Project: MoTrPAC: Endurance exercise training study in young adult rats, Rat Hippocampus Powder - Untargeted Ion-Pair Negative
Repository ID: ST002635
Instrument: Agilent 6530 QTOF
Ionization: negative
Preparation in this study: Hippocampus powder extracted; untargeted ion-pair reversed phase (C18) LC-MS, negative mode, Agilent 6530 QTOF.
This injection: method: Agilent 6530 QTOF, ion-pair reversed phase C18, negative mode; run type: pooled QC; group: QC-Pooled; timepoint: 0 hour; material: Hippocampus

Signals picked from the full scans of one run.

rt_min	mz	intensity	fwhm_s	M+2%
7.43	700.117	2.5e3	7	-
7.43	381.009	1.1e3	4	-
7.44	914.098	1.2e3	7	-
7.46	490.986	1.2e3	18	-
7.48	552.063	2.9e3	7	-
7.48	1024.007	2.0e3	8	-
7.48	741.041	1.3e3	10	-
7.48	985.010	1.1e3	7	-
7.48	852.982	9.6e2	6	-
7.48	892.122	9.5e2	11	-
7.49	481.009	3.9e3	8	-
7.49	103.004	2.5e3	6	-
7.49	607.001	2.3e3	7	-
7.49	600.977	1.5e3	8	-
7.49	711.032	1.5e3	7	-
7.49	826.047	1.1e3	4	-
7.51	981.020	3.4e3	87	-
7.51	733.009	2.5e3	5	-
7.51	574.048	1.4e3	8	-
7.51	502.989	1.2e3	12	-
7.53	281.082	3.7e3	9	-
7.53	572.093	2.5e3	7	-
7.53	763.022	1.4e3	11	-
7.53	1006.992	9.4e2	8	-
7.53	623.089	9.4e2	8	-
7.53	590.993	9.2e2	11	-
7.54	320.093	2.3e3	6	-
7.54	594.076	2.0e3	6	-
7.54	350.110	1.6e3	8	-
7.54	486.983	1.3e3	6	-
7.54	187.982	1.2e3	15	-
7.54	802.111	1.1e3	5	-
7.54	610.137	1.1e3	6	-
7.54	637.014	1.0e3	12	-
7.56	580.126	2.8e3	8	-
7.56	342.075	1.5e3	6	-
7.56	191.020	1.1e3	28	-
7.56	565.984	1.0e3	8	-
7.56	584.995	9.5e2	31	-
7.58	582.067	1.3e3	6	-
7.58	497.004	1.2e3	12	-
7.59	511.023	2.5e3	14	-
7.61	173.009	1.2e3	8	-
7.61	630.991	1.2e3	15	-
7.63	130.944	4.0e3	16	-
7.63	214.182	1.4e3	17	-
7.64	132.924	1.6e3	12	-
7.64	572.989	1.4e3	15	-
7.64	587.005	1.4e3	7	-
7.64	372.171	9.1e2	19	-
7.66	579.003	1.4e3	8	-
7.66	454.174	1.2e3	15	-
7.66	1037.936	1.1e3	22	-
7.68	483.006	1.5e3	8	-
7.68	422.996	1.5e3	18	-
7.68	533.051	1.5e3	5	-
7.68	675.002	9.4e2	7	-
7.69	303.033	4.1e3	7	-
7.69	629.053	3.0e3	7	43
7.69	673.018	3.0e3	7	-
7.69	837.042	2.1e3	6	-
7.69	1051.948	2.0e3	36	-
7.69	577.017	1.8e3	9	-
7.69	632.071	1.6e3	9	-
7.69	653.031	1.5e3	7	-
7.69	565.008	1.4e3	7	-
7.69	494.200	1.1e3	9	-
7.69	610.090	1.1e3	6	-
7.69	217.004	1.1e3	15	-
7.69	667.002	1.1e3	5	-
7.69	688.993	9.9e2	18	-
7.69	748.999	9.1e2	7	-
7.71	651.036	3.6e3	6	-
7.71	511.226	2.6e3	6	-
7.71	59.015	2.2e3	10	-
7.71	555.034	2.0e3	10	-
7.71	629.003	2.0e3	9	-
7.71	407.021	1.8e3	7	-
7.71	498.983	1.5e3	16	-
7.71	418.093	1.5e3	7	-
7.71	911.066	1.4e3	9	-
7.71	933.049	1.4e3	5	-
7.71	423.026	1.4e3	7	-
7.71	601.005	1.4e3	9	-
7.71	480.983	1.1e3	12	-
7.71	587.024	1.1e3	6	-
7.71	955.032	9.8e2	6	-
7.71	726.994	9.7e2	14	-
7.73	678.126	1.8e3	6	-
7.73	496.195	1.5e3	10	-
7.73	622.994	1.3e3	8	-
7.73	566.081	1.2e3	9	-
7.73	522.234	1.1e3	9	-
7.73	306.075	1.0e3	6	-
7.73	640.962	1.0e3	6	-
7.73	381.010	9.9e2	17	-
7.73	390.144	9.2e2	18	-
7.74	489.040	3.7e3	23	-
7.74	363.008	2.8e3	7	-
7.74	563.060	2.7e3	9	-
7.74	889.040	2.5e3	6	-
7.74	438.994	2.5e3	7	-
7.74	602.997	2.5e3	11	-
7.74	867.053	2.2e3	7	-
7.74	358.948	1.8e3	7	-
7.74	464.082	1.6e3	7	-
7.74	845.073	1.3e3	5	-
7.74	305.029	1.2e3	6	-
7.74	859.025	1.2e3	10	-
7.74	496.192	1.2e3	7	-
7.76	541.034	4.3e3	7	-
7.76	445.011	2.6e3	9	-
7.76	527.013	2.2e3	10	-
7.76	823.044	1.9e3	7	-
7.76	563.013	1.8e3	6	-
7.76	603.002	1.7e3	11	-
7.76	533.005	1.5e3	19	-
7.76	645.009	1.1e3	8	-
7.76	801.060	1.1e3	5	-
7.76	1171.052	9.8e2	5	-
7.78	520.997	2.0e3	12	-
7.78	463.013	1.4e3	22	-
7.78	638.130	1.1e3	4	-
7.78	523.970	1.1e3	11	-
7.79	467.056	1.1e3	12	-
7.81	61.989	3.2e3	19	-
7.83	167.932	1.2e3	5	-
7.83	887.055	1.2e3	8	-
7.84	651.050	1.2e3	6	-
7.84	865.071	9.5e2	7	-
7.84	1059.039	9.3e2	9	-
7.86	553.046	3.2e3	8	-
7.86	789.005	2.2e3	7	-
7.86	493.026	2.0e3	8	-
7.86	528.019	1.5e3	6	-
7.86	1036.041	1.4e3	8	-
7.86	547.024	1.3e3	7	-
7.86	531.000	1.3e3	8	-
7.86	575.027	1.2e3	8	-
7.86	690.017	1.1e3	7	-
7.86	1011.042	1.0e3	7	-
7.86	791.977	9.6e2	10	-
7.86	621.005	9.5e2	7	-
7.86	703.008	9.4e2	8	-
7.86	1018.060	9.3e2	6	-
7.88	691.028	4.2e3	7	-
7.88	429.988	3.5e3	7	-
7.88	627.066	3.1e3	7	-
7.88	1100.040	2.8e3	9	-
7.88	471.039	2.4e3	7	-
7.88	1031.031	2.2e3	7	-
7.88	405.031	2.0e3	7	-
7.88	423.967	2.0e3	6	-
7.88	465.022	1.9e3	5	-
7.88	482.998	1.8e3	7	-
7.88	713.008	1.5e3	7	-
7.88	706.994	1.4e3	6	-
7.88	769.989	1.3e3	6	-
7.88	873.984	1.2e3	5	-
7.88	1185.051	1.1e3	7	-
7.88	745.031	1.1e3	6	-
7.88	556.017	1.1e3	4	-
7.88	945.039	1.1e3	4	-
7.88	1049.020	1.1e3	5	-
7.88	842.056	1.0e3	5	-
7.88	302.006	1.0e3	6	-
7.88	525.043	1.0e3	4	-
7.88	569.067	9.3e2	5	-
7.88	534.034	9.3e2	4	-
7.89	762.117	3.5e3	6	-
7.89	502.999	2.6e3	8	-
7.89	427.014	2.4e3	8	-
7.89	767.022	2.4e3	7	-
7.89	1113.042	2.4e3	5	-
7.89	1086.150	2.0e3	6	-
7.89	1037.046	1.8e3	7	-
7.89	1108.136	1.6e3	6	-
7.89	685.016	1.6e3	7	-
7.89	1135.022	1.4e3	6	-
7.89	442.985	1.3e3	11	-
7.89	627.021	1.3e3	8	-
7.89	1053.013	1.2e3	7	-
7.89	690.056	1.2e3	7	-
7.89	1091.057	1.1e3	7	-
7.89	492.064	1.1e3	5	-
7.89	505.974	1.0e3	4	-
7.89	1122.024	1.0e3	6	-
7.89	702.985	9.9e2	8	-
7.89	520.973	9.7e2	5	-
7.89	527.958	9.3e2	8	-
7.91	1009.049	2.8e3	6	-
7.91	524.980	2.0e3	5	-
7.91	509.017	1.9e3	7	-
7.91	492.984	1.5e3	9	-
7.93	606.984	1.3e3	6	-
7.93	768.976	9.5e2	7	-
7.93	854.965	9.0e2	5	-
7.96	1010.051	2.4e3	10	-
7.96	1032.032	2.3e3	5	-
7.96	1054.015	2.3e3	6	-
